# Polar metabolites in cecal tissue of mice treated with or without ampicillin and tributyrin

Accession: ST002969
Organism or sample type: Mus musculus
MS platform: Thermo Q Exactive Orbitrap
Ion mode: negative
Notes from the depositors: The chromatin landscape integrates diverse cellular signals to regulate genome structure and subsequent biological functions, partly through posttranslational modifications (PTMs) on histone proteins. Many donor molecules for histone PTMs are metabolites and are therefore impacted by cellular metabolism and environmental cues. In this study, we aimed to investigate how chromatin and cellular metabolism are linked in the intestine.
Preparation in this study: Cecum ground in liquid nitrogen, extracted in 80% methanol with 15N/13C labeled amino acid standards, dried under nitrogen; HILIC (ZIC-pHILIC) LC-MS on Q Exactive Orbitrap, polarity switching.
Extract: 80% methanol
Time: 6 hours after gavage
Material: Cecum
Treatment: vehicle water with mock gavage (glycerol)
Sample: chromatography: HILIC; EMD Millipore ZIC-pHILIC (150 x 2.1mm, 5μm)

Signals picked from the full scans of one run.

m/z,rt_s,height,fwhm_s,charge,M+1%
120.057,631,1.6e5,8,-,-
91.030,631,1.5e5,17,-,-
118.041,631,1.1e5,15,-,-
217.035,631,1.1e5,15,-,-
124.052,631,9.9e4,23,-,-
171.067,631,8.8e4,25,-,-
147.068,631,8.4e4,6,-,-
90.010,631,8.2e4,27,-,-
123.056,631,7.9e4,21,-,-
154.051,631,5.9e4,19,-,-
271.070,631,4.9e4,10,-,-
96.009,631,4.8e4,83,-,-
193.024,631,4.3e4,21,-,-
154.058,632,2.4e5,17,-,-
100.041,632,8.1e4,25,-,-
150.040,632,5.3e4,19,-,-
191.002,634,1.7e5,21,-,-
163.025,634,1.4e5,38,-,-
209.030,634,1.3e5,52,-,-
351.071,634,6.5e4,10,-,-
173.046,634,5.5e4,38,-,-
294.993,634,5.4e4,21,-,-
135.971,634,5.2e4,33,-,-
135.045,634,4.8e4,19,-,-
170.997,634,4.6e4,23,-,-
94.981,636,3.2e5,23,-,-
149.047,636,9.8e4,8,-,-
116.929,636,6.0e4,35,-,-
135.051,636,4.9e4,13,-,-
132.057,638,3.0e5,23,-,-
172.061,638,1.5e5,19,-,-
65.014,638,1.4e5,23,-,-
217.083,638,1.3e5,15,-,-
108.020,638,1.3e5,23,-,-
148.052,638,1.0e5,10,-,-
222.098,638,9.5e4,21,-,-
95.025,638,8.6e4,23,-,-
131.036,638,7.8e4,8,-,-
159.067,638,7.7e4,10,-,-
157.052,638,7.7e4,10,-,-
150.067,638,7.4e4,21,-,-
105.046,638,5.3e4,13,-,-
88.988,638,5.2e4,25,-,-
198.078,638,4.8e4,8,-,-
81.046,638,4.8e4,21,-,-
223.039,638,4.3e4,10,-,-
152.023,640,2.5e5,19,-,-
133.052,640,8.2e4,10,-,-
214.022,640,4.4e4,19,-,-
362.114,640,4.4e4,19,-,-
325.041,642,2.1e5,17,1,11
269.139,642,9.5e4,21,-,-
341.015,642,6.9e4,17,-,-
103.999,644,1.2e5,81,-,-
303.059,644,6.7e4,19,-,-
131.036,648,9.9e4,6,-,-
128.072,648,7.1e4,25,-,-
89.052,650,6.3e4,25,-,-
61.008,650,6.3e4,17,-,-
151.040,652,2.4e5,19,-,-
336.073,652,1.7e5,19,-,-
107.050,652,7.2e4,17,-,-
229.072,652,6.2e4,15,-,-
330.114,654,7.4e4,17,-,-
65.998,654,7.2e4,10,-,-
66.010,654,5.3e4,10,-,-
274.112,656,2.1e5,19,1,17
84.991,656,1.3e5,48,-,-
304.036,656,5.4e4,12,-,-
161.009,656,4.4e4,19,-,-
565.285,656,2.0e5,33,1,35
152.065,657,5.6e4,17,-,-
155.035,657,5.3e4,17,-,-
60.978,657,4.6e4,17,-,-
159.030,659,1.8e5,25,-,-
349.100,659,4.7e4,10,-,-
635.273,660,9.3e4,21,1,37
311.116,661,1.6e5,12,-,-
188.093,661,8.0e4,38,-,-
299.098,661,6.7e4,13,-,-
115.040,663,2.0e5,33,-,-
197.067,663,1.3e5,19,-,-
153.998,663,1.3e5,23,-,-
72.997,663,1.2e5,6,-,-
328.045,663,4.2e4,17,-,-
119.035,665,3.5e5,31,-,-
266.089,665,7.0e4,15,-,-
266.124,665,4.6e4,8,-,-
140.035,665,4.4e4,11,-,-
169.098,667,2.8e5,15,1,10
149.045,667,1.7e5,21,-,-
122.086,667,1.6e5,13,-,-
263.161,667,1.5e5,8,-,-
120.070,667,1.3e5,11,-,-
220.083,667,8.1e4,17,-,-
135.030,667,6.4e4,19,-,-
135.012,667,5.8e4,11,-,-
288.073,667,5.3e4,8,-,-
116.035,669,3.0e5,17,1,6
281.108,669,2.8e5,10,1,13
